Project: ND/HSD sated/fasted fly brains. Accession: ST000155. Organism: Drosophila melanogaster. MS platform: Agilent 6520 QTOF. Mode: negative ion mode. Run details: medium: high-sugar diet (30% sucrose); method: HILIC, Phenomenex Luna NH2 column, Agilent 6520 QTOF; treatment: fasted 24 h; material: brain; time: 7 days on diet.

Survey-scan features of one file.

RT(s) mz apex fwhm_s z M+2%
264 176.927 7.5e2 34 - -
265 432.278 8.1e2 20 - -
266 745.522 1.8e3 15 - -
266 450.266 9.8e2 8 - -
267 381.364 1.9e3 6 - -
267 216.036 6.9e2 37 - -
267 718.531 6.8e2 6 - -
268 408.204 8.4e2 21 - -
268 235.180 6.9e2 12 - -
269 435.315 1.6e3 20 - -
269 292.888 8.8e2 38 - -
270 346.174 6.8e2 15 - -
270 513.297 6.6e2 18 - -
272 247.047 1.2e3 28 - -
272 280.265 6.8e2 13 - -
273 1031.979 6.8e2 91 - -
274 299.152 1.8e3 23 - -
274 337.202 8.2e2 11 - -
274 702.538 7.2e2 37 - -
274 237.116 6.9e2 11 - -
276 337.311 1.7e3 23 1 -
276 233.043 7.8e2 26 - -
276 113.024 7.5e2 28 - -
276 718.528 7.4e2 18 - -
276 186.973 6.6e2 17 - -
276 192.901 6.5e2 15 - -
277 455.243 6.5e2 10 - -
278 311.453 8.2e2 4 - -
278 120.036 6.9e2 6 - -
279 333.278 7.1e2 24 - -
279 94.981 7.0e2 50 - -
280 433.210 7.4e2 21 - -
281 210.921 1.4e3 22 - -
281 174.957 1.1e3 17 - -
281 335.296 7.0e2 19 - -
282 471.117 2.0e3 20 1 -
282 527.110 1.5e3 18 - -
282 381.239 1.3e3 11 - -
282 361.008 9.3e2 5 - -
282 249.027 8.7e2 24 - -
282 278.170 6.5e2 16 - -
283 407.283 1.3e3 18 - -
283 715.513 1.1e3 22 - -
283 745.539 1.0e3 5 - -
283 176.982 9.3e2 62 - -
284 353.337 1.1e3 7 - -
284 688.532 1.0e3 26 - -
284 120.038 7.8e2 44 - -
285 157.035 2.1e3 35 - -
285 423.411 6.5e2 11 - -
287 451.131 1.8e3 25 - -
287 463.328 1.2e3 11 - -
288 247.044 1.3e3 30 - -
289 227.201 7.3e2 18 - -
289 186.973 7.2e2 9 - -
291 208.071 1.2e3 84 - -
291 689.552 7.0e2 12 - -
292 310.283 1.4e3 17 - -
292 713.497 7.0e2 28 - -
293 463.324 1.4e3 16 1 -
293 179.055 9.5e2 32 - -
293 292.892 6.8e2 10 - -
295 298.282 1.9e3 26 - -
295 208.934 1.6e3 48 - -
295 495.333 8.9e2 10 - -
295 296.267 6.8e2 25 - -
296 417.206 1.1e3 20 - -
296 739.512 9.3e2 20 - -
296 402.236 6.9e2 9 - -
297 509.346 1.1e3 6 1 -
297 286.910 9.8e2 35 - -
298 457.229 1.9e3 24 1 -
298 336.898 1.1e3 62 - -
298 270.880 1.0e3 34 - -
298 156.947 8.3e2 30 - -
298 212.075 7.2e2 64 - -
298 247.135 6.4e2 9 - -
299 209.081 9.1e2 8 - -
300 589.515 1.1e3 19 1 -
301 366.266 1.1e3 19 - -
301 177.040 7.3e2 21 - -
301 269.393 6.7e2 11 - -
302 303.204 1.7e3 8 - -
302 495.338 1.1e3 14 - -
302 285.098 1.0e3 6 - -
303 401.232 1.9e3 23 1 -
303 305.248 1.5e3 18 1 -
303 247.047 1.3e3 11 - -
303 376.217 1.2e3 29 - -
303 293.241 9.4e2 10 - -
303 233.046 6.6e2 14 - -
303 605.490 6.4e2 13 2 -
304 509.350 1.3e3 24 - -
304 416.326 1.2e3 16 1 -
304 309.168 1.1e3 6 - -
304 495.182 1.0e3 12 - -
304 210.922 9.1e2 13 - -
304 299.264 7.9e2 13 - -
304 295.147 7.1e2 11 - -
305 271.254 1.3e3 10 - -
305 377.087 1.2e3 20 - -
305 235.183 9.1e2 14 - -
305 399.219 6.5e2 11 - -
306 247.043 1.1e3 12 - -
306 294.178 8.1e2 20 - -
307 155.948 9.7e2 17 - -
307 845.546 6.9e2 12 - -
307 397.212 6.7e2 18 - -
308 450.139 6.4e2 10 - -
309 509.056 8.3e2 22 - -
310 363.244 1.1e3 7 - -
310 898.490 6.6e2 12 - -
311 1030.010 9.0e2 35 - -
312 865.567 9.7e2 30 - -
313 339.321 1.2e3 20 - -
313 941.521 7.9e2 20 - -
314 376.223 8.7e2 26 - -
315 271.249 1.7e3 22 - -
315 847.554 1.4e3 24 1 50
315 511.056 1.3e3 24 - -
315 919.488 6.8e2 21 1 -
316 883.527 1.5e3 35 1 -
316 355.193 6.4e2 11 - -
318 121.031 6.7e2 9 - -
319 897.488 1.3e3 41 1 45
319 247.048 8.9e2 7 - -
319 363.231 7.6e2 7 - -
320 339.211 1.0e3 24 - -
320 210.917 9.1e2 14 - -
321 848.552 7.0e2 11 - -
321 361.235 6.4e2 20 - -
322 481.316 7.6e2 33 - -
323 880.504 1.6e3 40 - -
324 265.150 1.3e3 6 - -
324 324.195 1.0e3 8 - -
324 997.014 9.8e2 46 - -
324 215.038 7.3e2 8 - -
324 352.855 7.0e2 59 - -
324 919.495 6.8e2 11 - -
324 941.525 6.7e2 30 - -
325 235.181 1.4e3 43 - -
327 882.519 1.5e3 39 - -
327 258.242 1.4e3 22 - -
327 373.204 1.4e3 31 1 -
327 917.484 8.9e2 43 - -
327 161.043 7.2e2 14 - -
327 401.129 6.7e2 14 - -
329 353.215 2.0e3 31 - -
329 845.526 1.7e3 30 1 -
329 847.542 1.1e3 18 - -
330 350.207 9.5e2 25 - -
330 224.056 9.5e2 26 - -
330 205.159 8.6e2 25 - -
330 311.296 7.2e2 11 - -
330 893.459 7.1e2 20 1 -
330 379.084 7.0e2 18 - -
331 895.474 1.4e3 36 1 -
331 265.148 1.2e3 35 - -
331 915.480 7.8e2 19 - -
331 239.075 7.3e2 9 - -
331 939.498 6.7e2 28 - -
332 838.549 1.5e3 33 - -
332 254.365 7.4e2 15 - -
332 134.972 6.5e2 98 - -
333 821.526 8.0e2 34 1 -
334 176.982 1.2e3 15 - -
334 120.038 9.5e2 26 - -
337 810.520 1.1e3 35 - -
337 298.249 8.1e2 29 - -
337 843.506 7.8e2 29 - -
338 493.259 9.8e2 21 - -
338 270.884 7.5e2 12 - -
339 877.484 1.1e3 36 1 -
341 295.225 1.1e3 7 - -
341 268.232 9.1e2 5 - -
341 893.465 6.8e2 18 - -
342 467.145 1.1e3 21 1 -
342 915.479 7.1e2 15 - -
343 251.201 1.8e3 30 1 -
343 177.041 7.7e2 7 - -
344 336.895 9.2e2 8 - -
345 687.543 7.5e2 27 - -
346 210.918 1.4e3 25 - -
346 240.207 7.5e2 22 - -
348 261.057 8.0e2 32 - -
348 431.142 6.5e2 8 - -
349 691.975 9.6e2 146 - -
350 210.922 1.5e3 24 - -
350 478.394 9.4e2 20 - -
350 275.179 8.1e2 17 - -
351 311.179 1.9e3 28 - -
351 249.029 1.1e3 19 - -
351 327.167 1.0e3 26 - -
351 239.075 8.5e2 19 - -
351 285.268 7.9e2 8 - -
351 439.123 7.7e2 17 - -
351 958.977 6.9e2 11 - -
351 569.321 6.5e2 31 - -
352 311.184 1.9e3 24 - -
352 378.091 8.3e2 8 - -
